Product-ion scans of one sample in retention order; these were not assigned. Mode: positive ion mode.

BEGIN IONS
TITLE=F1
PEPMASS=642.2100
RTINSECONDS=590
223.0641 17
225.0432 14
226.0457 5
237.0791 60
238.0804 12
239.0802 8
267.0000 13
268.9779 5
281.0530 12
285.0091 36
286.0088 8
287.0076 5
299.0613 48
300.0620 10
301.0604 7
303.0207 5
311.0984 4
341.0157 12
355.0695 100
356.0703 37
357.0678 16
358.0677 5
359.0273 25
360.0289 9
361.0255 6
371.1002 4
373.0834 7
429.0883 5
END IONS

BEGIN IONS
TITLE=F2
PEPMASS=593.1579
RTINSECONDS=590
221.0821 14
223.0610 10
225.0496 13
239.0943 35
241.0928 7
266.9976 28
268.9818 15
281.0517 14
282.0433 6
283.0321 9
285.0090 100
286.0104 14
287.0073 7
299.0601 48
300.0621 12
301.0602 7
303.0177 21
344.9799 19
355.0716 76
356.0772 22
357.0768 9
373.0814 9
400.9843 24
402.9743 7
415.0347 7
418.9939 29
419.9965 7
420.9948 8
END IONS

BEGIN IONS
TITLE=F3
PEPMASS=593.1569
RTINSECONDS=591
224.0627 10
225.0426 15
227.0393 10
239.0940 57
240.0970 17
266.9977 44
267.9980 8
268.9765 14
281.0514 15
283.0464 8
285.0095 100
286.0070 12
287.0030 7
299.0641 58
300.0577 25
301.0569 11
303.0152 28
304.0265 9
355.0688 57
356.0718 35
357.0803 9
359.0323 8
374.0758 8
400.9824 14
415.0387 11
416.0668 7
418.9947 20
420.0001 15
END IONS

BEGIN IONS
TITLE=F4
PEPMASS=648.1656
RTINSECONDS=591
224.0659 18
225.0436 10
229.0176 13
237.0795 27
239.0764 28
269.9823 13
270.9954 12
285.0137 16
286.0071 31
287.0107 19
297.9926 10
299.0602 23
301.0591 60
302.0595 21
305.0176 21
352.1644 9
356.0721 21
357.0693 74
358.0675 85
359.0651 28
360.0451 11
360.0704 17
361.0295 14
403.9846 10
418.0282 10
420.9851 18
646.4150 10
648.1703 100
END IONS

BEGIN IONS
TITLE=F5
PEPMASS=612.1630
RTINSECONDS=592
208.0323 6
221.0837 8
223.0645 57
224.0700 10
225.0436 43
226.0446 12
227.0316 8
239.0933 7
248.9997 7
267.0016 12
267.9964 11
281.0501 16
282.0520 5
283.0325 5
285.0095 31
287.0118 8
299.0619 80
300.0591 25
301.0594 7
301.0764 6
303.0199 11
341.0212 5
355.0695 100
356.0730 22
357.0670 12
359.0313 15
373.0721 5
418.9889 5
END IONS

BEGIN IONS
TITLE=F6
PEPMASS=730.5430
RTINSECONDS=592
169.0519 15
181.1646 11
184.0717 24
223.0588 11
238.0770 11
245.0018 14
249.2543 13
298.3076 11
317.2066 11
327.2868 11
337.1079 11
411.3616 11
415.2169 12
420.3745 10
446.2469 14
475.4034 13
534.9658 20
542.4049 18
565.4929 12
587.5083 20
589.5274 100
590.5205 51
591.5420 11
592.2637 13
601.4029 12
686.3137 11
727.4575 12
727.9850 13
END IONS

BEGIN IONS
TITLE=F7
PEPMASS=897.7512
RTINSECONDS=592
250.2355 12
261.2125 9
263.2353 11
305.9771 12
313.2103 11
320.1243 9
321.2444 15
353.2674 9
491.3289 9
539.2509 28
540.2423 79
542.2298 10
557.4886 10
577.5112 11
601.5329 12
615.5280 9
616.2717 10
616.5073 15
617.5063 20
643.4685 9
747.5446 16
747.6078 15
891.8323 9
893.5363 12
894.5542 11
894.7247 19
895.7222 37
897.7529 100
END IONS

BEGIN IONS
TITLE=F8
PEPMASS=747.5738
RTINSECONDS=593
184.0752 8
194.9975 3
205.1543 2
207.0782 3
217.1587 3
223.0617 3
224.0698 2
257.2297 3
266.9969 5
313.2693 4
340.2667 3
360.0261 3
396.3715 2
421.3017 2
437.3320 2
494.3765 2
584.9042 2
597.8914 3
605.5571 3
606.5468 2
633.4257 5
634.4387 3
635.4507 9
636.4462 8
744.5189 2
745.5505 22
745.6497 3
747.5743 100
END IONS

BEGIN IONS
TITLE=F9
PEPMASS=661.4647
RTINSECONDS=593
195.0979 4
217.1120 5
238.1680 6
251.2382 4
254.1987 6
280.0727 6
379.3405 4
383.2437 8
399.1733 5
402.2465 7
405.2207 10
406.1109 6
408.3756 4
431.3858 4
459.2262 6
482.9754 4
489.3533 40
490.3532 9
492.1824 4
495.2620 11
558.4113 6
564.4841 5
574.9830 6
625.5016 6
643.2551 4
644.5577 5
658.6036 5
661.4667 100
END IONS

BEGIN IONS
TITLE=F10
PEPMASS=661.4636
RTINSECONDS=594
171.0391 5
191.1776 9
195.0966 10
217.1976 7
231.2108 7
235.1711 5
253.2008 5
285.2570 6
286.2625 5
295.1049 5
309.2458 5
337.2791 7
344.2923 5
379.3156 4
385.2428 6
391.1739 6
405.2345 8
408.3724 9
467.3698 13
489.3536 17
489.3903 4
495.2697 5
497.4361 6
516.3740 4
546.4421 4
605.2969 5
659.4955 4
661.4600 100
END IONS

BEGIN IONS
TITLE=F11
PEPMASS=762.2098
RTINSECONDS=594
184.0738 43
217.0054 13
223.0666 33
225.0418 19
239.0942 18
268.9734 16
281.0589 40
282.0500 13
285.0058 31
299.0624 94
300.0568 16
326.9710 20
341.0141 32
355.0693 100
356.0716 16
357.0633 14
359.0252 64
371.1003 22
400.9837 52
415.0395 40
417.0345 13
418.9906 19
429.0903 36
474.9980 14
489.0648 26
534.9575 25
736.9193 14
759.5347 14
END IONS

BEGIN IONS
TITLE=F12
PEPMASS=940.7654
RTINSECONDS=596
217.1029 85
223.0606 28
239.0867 31
264.2427 33
365.1980 32
445.0897 31
462.2820 30
586.4366 31
599.4205 31
602.5240 35
603.5369 48
618.5132 32
625.5076 35
661.2679 43
662.2587 45
686.5359 36
697.5262 31
698.5410 34
767.6315 36
768.6246 47
769.6373 67
775.4313 28
786.6209 29
809.6223 100
810.6311 58
881.7479 30
921.7492 54
940.7623 57
END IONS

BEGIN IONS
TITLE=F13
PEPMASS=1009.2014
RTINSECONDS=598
299.0648 10
301.0620 6
355.0780 9
356.0746 7
357.0637 11
358.0633 5
359.0284 13
360.0295 12
361.0242 13
371.1003 4
373.0970 7
374.1054 4
402.9832 4
415.0349 18
416.0375 16
417.0370 12
418.0363 9
419.9926 5
421.0105 6
431.0855 5
433.0690 7
489.0574 8
490.0501 7
491.0490 8
506.0844 4
894.5635 5
1007.2036 100
1009.2043 87
END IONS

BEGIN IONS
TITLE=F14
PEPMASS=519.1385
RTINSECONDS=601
207.0360 3
221.0869 4
222.1001 3
223.0639 3
225.0428 11
226.0392 3
239.0960 13
265.0171 3
281.0504 33
282.0495 11
283.0478 10
285.0088 3
299.0623 100
300.0636 19
301.0602 17
324.9840 6
326.9636 10
328.9635 3
341.0156 5
342.0151 3
344.9726 25
345.9724 5
346.9781 3
359.0290 8
361.0278 5
399.0157 4
415.0347 4
517.5115 3
END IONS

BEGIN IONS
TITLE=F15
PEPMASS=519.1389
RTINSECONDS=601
223.0646 6
225.0395 18
227.0384 4
229.0006 5
239.0926 4
241.9422 5
265.0215 5
281.0502 39
282.0520 17
283.0310 18
284.0303 6
286.0282 4
288.0596 5
299.0615 100
300.0575 11
301.0577 27
326.9655 24
327.9742 5
328.9549 4
342.9916 10
344.9778 42
345.9758 14
357.0683 4
359.0374 5
360.0264 5
419.9906 4
476.0438 4
517.4917 8
END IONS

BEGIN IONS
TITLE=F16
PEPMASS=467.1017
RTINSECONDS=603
225.0577 7
226.0410 10
227.0377 12
268.0043 4
269.0008 10
271.9931 6
300.0594 5
301.0640 12
326.9630 7
333.3206 4
337.2568 4
340.3480 4
342.0080 6
343.0309 5
344.0148 5
345.0028 8
346.0026 4
358.2017 3
361.0271 35
362.0146 6
363.0333 8
397.1559 5
467.1024 100
END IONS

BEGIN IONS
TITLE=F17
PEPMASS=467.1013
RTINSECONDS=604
224.0570 14
225.0399 22
226.0452 12
261.2151 10
280.1472 19
285.0139 19
288.2281 10
288.9973 8
333.2192 12
334.1797 11
343.0144 32
355.0838 7
359.0414 15
360.0281 13
361.0230 59
362.0150 8
433.0866 11
465.1175 7
465.4820 8
467.1021 100
END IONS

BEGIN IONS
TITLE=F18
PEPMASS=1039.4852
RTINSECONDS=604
215.1699 2
231.0607 1
345.9628 1
387.2574 1
392.2174 1
480.1890 2
518.2436 2
533.2549 7
533.4094 2
534.2469 2
534.9567 1
541.1119 1
592.2701 6
593.2751 14
594.2811 5
595.2691 2
717.4370 1
767.4722 2
790.9180 1
844.8832 1
870.6822 1
871.5728 100
872.5767 66
872.8260 2
873.0398 1
873.5787 16
874.5680 3
877.2783 1
END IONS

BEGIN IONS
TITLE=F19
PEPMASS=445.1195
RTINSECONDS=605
190.9940 11
201.1632 15
225.0437 59
226.0462 10
227.0203 40
228.2395 11
240.0901 12
241.1049 8
246.1336 9
281.0531 12
292.9767 12
299.0594 15
324.9900 31
326.9799 8
331.1988 8
341.0218 34
341.2324 10
342.0174 15
342.9947 33
343.9875 9
359.0286 100
360.0254 30
361.0274 10
365.2220 8
397.2320 8
443.3328 15
443.4419 13
END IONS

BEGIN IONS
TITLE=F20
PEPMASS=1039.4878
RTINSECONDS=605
355.0664 1
409.1647 1
439.1888 1
459.2552 1
533.2518 5
534.2504 4
535.2273 1
549.4788 1
592.2694 4
593.1907 1
593.2766 21
594.2856 7
595.2486 1
595.2993 1
607.3646 1
615.2537 1
871.3356 2
871.5731 100
872.5751 57
873.5772 15
874.5808 3
874.6266 2
880.6742 1
894.5529 1
895.0399 1
1036.0013 1
END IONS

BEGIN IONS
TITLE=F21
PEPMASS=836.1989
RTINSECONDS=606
223.0623 24
225.0456 14
299.0601 27
304.0208 8
337.2636 9
343.0242 9
345.9834 8
355.0690 100
359.0281 12
371.1027 24
400.9888 23
405.1651 12
415.0389 20
417.0269 10
418.9992 17
429.0837 10
431.0869 11
433.0428 12
450.2517 9
475.0077 28
476.0006 16
481.3756 9
489.0592 18
490.0682 9
491.0590 10
493.3865 9
563.0641 23
834.1813 9
END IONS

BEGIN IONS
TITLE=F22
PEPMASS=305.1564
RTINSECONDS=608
230.0432 11
251.9108 4
305.1568 100
END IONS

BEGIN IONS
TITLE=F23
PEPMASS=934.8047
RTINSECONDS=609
277.2122 12
317.1714 10
565.2457 17
566.2488 30
567.2563 10
601.5202 63
602.5154 14
603.5314 71
604.5298 36
605.5268 13
615.5110 13
617.5139 26
622.2292 10
625.2692 9
653.2578 27
654.2657 15
657.2915 12
846.5682 13
846.7094 10
847.5698 12
848.5740 12
865.7496 12
901.5503 11
903.5598 10
931.2026 91
932.2007 84
932.7215 25
933.2031 100
END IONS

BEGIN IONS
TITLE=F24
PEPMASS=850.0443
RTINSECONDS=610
223.0634 5
229.9684 6
251.2426 11
286.2281 6
291.0264 5
291.2250 8
297.2436 5
299.0858 5
326.1442 7
359.0191 6
393.2838 5
411.3734 5
415.0247 8
441.2939 6
445.1423 6
449.2359 6
451.9475 7
465.3882 6
526.1841 5
578.5112 7
591.4995 10
623.5013 6
807.9992 100
808.9911 14
809.9872 6
846.5712 5
846.6524 33
847.6440 35
END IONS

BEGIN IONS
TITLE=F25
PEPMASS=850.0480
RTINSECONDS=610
165.0655 6
187.1151 5
271.2079 7
279.1178 6
279.2367 6
296.0644 5
299.0605 7
305.1741 5
353.3147 7
355.0755 11
356.0721 5
361.0148 5
439.3231 7
443.1185 6
446.3821 6
460.9494 6
507.3697 5
575.4993 6
591.3866 7
592.5170 7
597.4901 5
603.5435 5
657.9576 5
734.4636 6
807.9989 100
809.0062 11
846.6378 22
847.6443 53
END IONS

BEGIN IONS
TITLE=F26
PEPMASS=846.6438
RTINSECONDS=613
199.1462 12
213.0085 10
237.1592 12
280.1562 9
341.2636 11
346.1969 15
351.1442 14
383.2910 13
474.9969 9
506.4846 10
552.5109 11
568.2603 11
599.3292 10
675.9907 17
687.5353 11
690.5392 12
741.4859 10
779.5386 9
792.5369 10
808.0072 81
808.1329 11
808.9763 9
809.0308 9
843.3813 9
843.5517 33
843.6312 12
844.0458 43
846.6420 100
END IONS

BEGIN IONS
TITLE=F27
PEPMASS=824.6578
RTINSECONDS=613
210.0832 13
238.0666 13
239.2425 14
253.0811 10
256.1292 9
259.1943 9
277.1624 10
340.2609 9
350.2000 26
351.1974 13
359.0617 10
369.2190 9
371.0534 9
386.2158 13
395.3365 9
409.3431 17
480.3314 100
481.3377 8
498.3433 24
525.3785 10
555.4033 10
582.4557 9
582.4902 9
610.4683 40
632.5923 10
694.5068 11
788.5948 9
821.5589 9
END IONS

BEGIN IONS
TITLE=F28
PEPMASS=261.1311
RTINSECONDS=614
261.1294 100
END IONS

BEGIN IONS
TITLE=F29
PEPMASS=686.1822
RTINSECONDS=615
207.0322 5
223.0634 40
224.0638 11
225.0422 40
226.0435 13
227.0246 9
227.0367 8
266.9980 9
281.0516 37
282.0524 5
285.0080 21
297.0836 13
299.0621 100
300.0622 25
301.0583 22
303.0202 6
341.0190 9
355.0708 85
356.0717 29
357.0724 15
359.0269 22
360.0292 5
361.0262 5
371.0992 9
373.0859 8
429.0881 26
430.0891 9
431.0865 5
END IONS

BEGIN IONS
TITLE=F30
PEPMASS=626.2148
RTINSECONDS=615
223.0641 50
224.0651 12
225.0444 57
226.0485 18
227.0197 16
227.0422 8
266.9989 32
268.9824 13
281.0544 27
282.0522 11
283.0265 11
285.0116 67
286.0078 26
299.0617 81
300.0584 28
301.0608 24
341.0163 25
355.0712 100
356.0728 51
357.0671 36
359.0305 52
360.0269 25
361.0285 19
371.1092 9
373.0747 11
374.0808 17
429.0847 10
430.0895 11
END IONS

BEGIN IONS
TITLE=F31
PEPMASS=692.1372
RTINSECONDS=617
205.1659 13
223.0605 19
225.0435 25
227.0269 20
249.0844 12
269.3020 14
279.2291 15
300.0718 23
301.0590 18
302.0561 12
307.0168 12
310.2052 13
355.0808 16
357.0678 18
358.0696 30
391.3021 15
393.2291 20
405.2328 13
431.0845 17
432.0846 14
575.5010 33
576.5003 17
577.5268 12
633.1695 18
689.4930 31
689.5897 14
690.5174 44
692.1390 100
END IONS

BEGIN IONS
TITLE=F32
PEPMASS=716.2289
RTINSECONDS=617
223.0645 17
225.0423 15
237.0785 67
238.0817 12
239.0885 7
266.9991 9
281.0513 12
285.0089 29
286.0094 6
287.0126 5
299.0608 38
300.0628 12
303.0198 5
311.0970 5
341.0188 26
342.0176 9
343.0123 5
355.0692 100
356.0714 34
357.0692 18
358.0663 5
359.0278 58
360.0288 14
361.0266 9
371.1036 8
373.0819 9
429.0876 23
430.0879 8
END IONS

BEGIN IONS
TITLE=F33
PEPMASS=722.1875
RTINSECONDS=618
223.0629 14
227.0364 13
237.0793 51
238.0796 39
239.0802 32
240.0812 16
285.0112 24
287.0094 23
299.0609 29
300.0609 29
301.0581 28
341.0185 11
343.0143 16
355.0688 41
356.0716 45
357.0683 92
358.0677 55
359.0294 28
359.0656 23
360.0294 36
361.0246 62
362.0254 32
363.0242 17
373.0975 12
375.0731 14
431.0862 14
432.0853 21
722.1872 100
END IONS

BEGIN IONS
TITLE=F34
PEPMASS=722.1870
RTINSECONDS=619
223.0655 15
225.0439 21
237.0788 80
238.0807 27
239.0755 48
285.0111 33
286.0092 12
287.0046 17
299.0662 25
300.0595 15
301.0607 16
302.0623 18
341.0168 20
342.0132 17
343.0166 20
344.0189 14
355.0693 42
356.0705 78
357.0701 100
358.0687 57
359.0304 40
359.0650 17
360.0273 46
361.0276 46
362.0273 13
431.0861 28
432.0896 14
722.1848 83
END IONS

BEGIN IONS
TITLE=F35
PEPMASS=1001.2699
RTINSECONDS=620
204.1154 7
223.0636 27
224.0649 11
225.0437 19
226.0469 7
281.0485 10
283.0488 7
297.0819 16
299.0607 48
300.0565 10
303.0190 14
309.1100 8
343.0130 7
355.0691 100
356.0696 25
357.0610 19
358.0912 7
359.0219 24
361.0224 7
371.0976 37
372.1027 32
373.0932 10
429.0893 55
430.0952 7
431.0830 9
432.0910 7
445.1229 21
503.1070 11
END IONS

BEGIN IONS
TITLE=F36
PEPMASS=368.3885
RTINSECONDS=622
198.1904 4
200.1334 3
214.0986 3
218.0936 5
243.2661 4
256.2693 3
262.1087 3
265.0729 4
270.2816 4
284.2943 11
324.3690 4
366.3210 3
366.3814 3
368.3857 100
END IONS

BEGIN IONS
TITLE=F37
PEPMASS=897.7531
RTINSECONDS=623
233.2337 15
239.0912 13
342.0334 12
380.3410 10
389.4105 11
397.3852 12
401.2553 12
539.2508 37
540.2429 33
552.0392 13
575.4958 14
576.5069 22
578.5135 15
599.4932 16
602.5083 22
603.5338 11
604.5462 16
615.5155 15
616.2709 11
617.5195 17
618.5110 15
620.2894 11
641.5004 19
643.5083 12
875.3070 14
894.7126 30
895.7268 49
897.7555 100
END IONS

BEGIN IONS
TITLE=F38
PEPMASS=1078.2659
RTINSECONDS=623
221.0822 25
223.0646 40
285.0115 23
297.0830 35
299.0634 46
341.0197 37
355.0713 55
356.0725 29
357.0511 71
359.0331 77
371.1041 63
372.1009 23
400.9878 23
415.0362 84
416.0404 49
417.0364 34
429.0904 63
430.0917 22
474.9915 24
489.0556 100
490.0508 37
491.0502 32
507.0813 25
563.0804 24
564.0715 25
579.1083 23
630.2446 28
907.5416 31
END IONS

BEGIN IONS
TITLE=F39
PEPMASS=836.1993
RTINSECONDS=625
225.0448 12
226.0370 16
239.0931 18
281.0461 13
299.0595 20
301.0522 14
302.0595 10
355.0699 100
356.0773 21
357.0701 16
359.0308 25
373.0847 17
400.9856 15
415.0396 12
418.9942 47
429.0822 12
430.0903 14
474.9987 42
478.0081 10
478.9605 13
489.0573 15
490.0584 12
491.0530 12
534.9679 13
535.9636 13
549.0235 11
566.0721 10
609.0046 10
END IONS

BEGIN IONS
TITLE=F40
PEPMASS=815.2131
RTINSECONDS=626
207.0317 4
221.0845 9
225.0442 15
239.0931 39
240.0966 7
266.9982 7
281.0498 14
285.0098 23
286.0117 5
299.0623 59
300.0610 19
301.0604 5
303.0166 8
326.9675 4
341.0163 6
344.9800 6
355.0688 100
356.0691 32
357.0668 16
359.0264 25
360.0280 9
361.0246 9
373.0797 8
400.9858 7
415.0393 21
417.0310 7
418.9953 9
429.0881 6
END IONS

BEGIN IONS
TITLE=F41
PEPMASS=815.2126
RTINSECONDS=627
207.0336 6
221.0825 10
225.0439 16
239.0940 39
240.0963 6
266.9980 8
268.9773 5
281.0517 27
282.0510 5
285.0091 26
299.0613 70
300.0609 13
301.0569 11
303.0200 7
344.9733 7
355.0700 100
356.0696 34
357.0670 18
359.0289 33
360.0305 13
361.0260 9
373.0794 7
400.9865 7
415.0366 24
416.0364 9
417.0311 9
418.9961 9
429.0847 9
END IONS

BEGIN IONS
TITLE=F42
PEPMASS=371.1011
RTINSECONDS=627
222.9363 13
225.0364 15
226.0407 6
228.9996 10
247.0035 10
250.9682 8
251.0216 8
253.9594 6
258.9455 7
266.9994 66
268.9770 45
270.9772 8
279.0953 7
281.0499 18
283.0540 13
285.0060 100
286.0123 17
287.2258 7
288.0127 13
290.9542 9
299.0632 42
300.0594 15
301.1013 6
303.0190 25
305.0149 7
325.3208 6
339.0431 11
368.4176 10
END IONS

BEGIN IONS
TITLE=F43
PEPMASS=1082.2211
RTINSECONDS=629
223.0607 19
225.0394 8
225.0643 8
299.0628 16
341.0174 10
355.0701 49
356.0696 26
357.0600 40
358.0477 21
359.0425 32
360.0369 17
361.0207 14
371.0953 14
372.1009 18
415.0414 39
416.0340 28
417.0404 17
418.0387 13
429.0889 12
430.0938 10
431.0906 15
432.0824 14
433.0800 14
445.1204 13
447.1219 12
489.0547 11
491.0565 13
1082.2151 100
END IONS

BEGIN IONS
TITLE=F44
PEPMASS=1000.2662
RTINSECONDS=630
223.0641 43
224.0670 5
225.0430 15
281.0509 10
282.0485 6
285.0084 9
297.0830 7
299.0611 55
300.0612 13
301.0604 10
341.0169 8
355.0697 100
356.0700 35
357.0677 16
358.0680 5
359.0268 32
360.0304 6
361.0280 4
371.1010 26
372.1005 8
373.0919 7
415.0386 10
429.0872 59
430.0869 26
431.0873 14
432.0819 4
445.1197 7
503.1053 5
END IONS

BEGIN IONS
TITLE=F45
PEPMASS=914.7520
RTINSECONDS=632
261.2211 13
263.2354 13
300.0637 10
358.0719 11
415.0229 12
476.0126 12
505.3677 12
577.5153 12
598.4832 10
599.5114 19
601.5210 54
602.5132 17
603.5406 31
615.4997 19
617.5108 40
638.2717 29
639.2823 100
640.2745 28
658.4989 12
671.5240 20
741.5919 10
742.5939 14
783.6088 98
784.6064 26
889.5817 13
895.7407 28
896.7373 12
914.7513 45
END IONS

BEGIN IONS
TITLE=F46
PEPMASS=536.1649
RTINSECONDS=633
221.0871 5
223.0645 6
225.0462 8
227.0239 4
239.0962 9
241.0939 3
281.0502 29
282.0529 11
282.2788 8
283.0320 4
283.0544 5
299.0621 100
300.0637 25
301.0593 21
326.9664 20
327.9693 4
341.0161 6
343.0087 3
344.9742 29
345.9741 11
346.9740 7
355.0664 3
359.0279 9
360.0272 3
361.0220 3
415.0382 14
416.0396 6
417.0297 4
END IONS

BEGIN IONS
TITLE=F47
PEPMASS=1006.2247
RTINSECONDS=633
223.0662 20
224.0675 15
225.0423 13
225.0594 9
285.0123 12
297.0811 9
299.0601 23
300.0630 9
301.0594 12
343.0132 8
355.0696 75
356.0692 48
357.0683 70
358.0710 22
359.0281 13
359.0609 12
360.0320 12
361.0251 18
371.1038 21
372.1035 18
373.0942 17
374.0866 9
375.0806 8
429.0918 30
430.0899 28
431.0819 28
432.0872 11
1006.2247 100
END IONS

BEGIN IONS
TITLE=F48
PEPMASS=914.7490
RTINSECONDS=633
223.0601 20
355.0671 25
449.2861 21
461.3652 25
463.3777 23
552.2723 20
577.5043 40
599.5004 25
600.4988 30
601.5145 100
603.5419 68
604.5269 34
615.4985 33
617.5170 63
639.2811 89
640.2882 22
658.5158 37
672.5222 18
741.5945 32
772.6249 29
783.6133 95
784.6096 67
785.6160 38
786.6260 23
797.6371 19
895.7318 32
899.5577 26
914.7510 80
END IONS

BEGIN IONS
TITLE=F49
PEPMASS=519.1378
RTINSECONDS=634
199.0273 3
221.0843 6
223.0683 3
225.0397 12
226.0444 3
227.0455 4
239.0931 10
265.0164 9
267.0006 3
281.0511 32
282.0530 6
283.0362 7
299.0620 100
300.0614 25
301.0583 13
302.0624 3
324.9876 4
326.9639 20
342.0120 2
342.9851 2
343.0164 2
343.9982 3
344.9760 39
345.9749 5
346.9831 3
355.0662 4
359.0303 11
415.0309 3
END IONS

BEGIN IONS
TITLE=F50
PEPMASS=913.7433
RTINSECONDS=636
417.0360 16
418.9950 16
450.2800 16
477.0051 23
578.5214 29
594.9365 21
596.9238 16
599.5000 34
601.5203 17
603.5276 21
604.5358 22
607.2475 15
617.4999 29
618.5110 24
638.2653 21
639.2780 49
640.2700 16
658.5141 28
741.6042 27
759.6185 18
771.6237 22
783.6025 100
784.6081 87
785.6115 35
865.7540 16
895.7307 44
896.7321 18
913.7392 59
END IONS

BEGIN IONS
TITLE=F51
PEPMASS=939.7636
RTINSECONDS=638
223.0627 13
237.0796 67
238.0836 15
289.1736 10
297.0817 14
299.0632 14
313.0773 22
355.0727 100
356.0684 19
357.0694 24
360.2492 10
371.1037 41
373.0763 10
429.0878 59
430.0853 29
431.0857 16
445.1108 19
445.1408 12
503.1156 9
602.5241 16
603.5366 14
604.5364 10
809.6105 9
881.7552 31
882.7477 16
921.7506 14
937.7351 9
939.7654 69
END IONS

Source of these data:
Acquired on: maXis
Method: C18 reversed phase, ESI, maXis Q-TOF
Run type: blank
Dataset: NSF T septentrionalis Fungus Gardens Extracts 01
